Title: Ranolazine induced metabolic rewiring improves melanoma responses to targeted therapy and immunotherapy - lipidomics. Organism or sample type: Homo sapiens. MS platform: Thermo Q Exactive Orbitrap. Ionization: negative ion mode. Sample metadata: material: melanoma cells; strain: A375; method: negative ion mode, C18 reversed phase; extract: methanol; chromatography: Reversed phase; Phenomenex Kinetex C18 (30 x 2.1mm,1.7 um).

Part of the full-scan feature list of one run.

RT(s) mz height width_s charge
173 171.0655 4.1e4 5 -
174 335.2961 6.1e4 4 -
174 509.4573 5.7e4 16 -
174 181.0974 3.9e4 4 -
174 503.2504 3.6e4 6 -
174 413.1817 3.5e4 6 -
175 421.3098 1.5e5 3 -
175 1324.1525 6.9e4 5 2
175 423.3054 5.3e4 2 -
175 256.1999 3.7e4 5 -
175 780.4815 3.7e4 5 -
175 231.1237 3.3e4 8 -
175 669.6046 1.2e5 3 1
175 845.5335 1.0e5 4 1
175 896.5391 3.5e4 4 -
175 437.3639 2.9e4 4 -
176 965.5402 1.5e5 4 -
176 834.5854 8.7e4 4 -
176 329.2883 8.3e4 14 -
176 619.4354 7.0e4 5 -
176 771.9325 7.0e4 3 2
176 613.5616 6.2e4 5 -
176 323.2956 5.7e4 3 -
176 968.5115 9.4e4 4 1
176 769.5036 7.1e4 9 1
176 375.2935 6.5e4 16 -
176 749.5461 6.4e4 3 -
176 778.5805 6.3e4 3 -
176 941.4922 5.4e4 2 -
176 405.2132 4.0e4 7 -
176 183.1131 3.7e4 4 -
177 895.5344 7.0e4 4 -
177 1323.6511 4.9e4 4 -
178 1054.6544 6.6e4 2 -
178 327.0755 5.3e4 2 -
178 958.5187 3.1e4 3 -
178 795.5186 1.1e5 6 1
179 695.4672 4.0e4 2 -
179 671.4664 1.6e5 3 1
179 759.5164 1.3e5 3 -
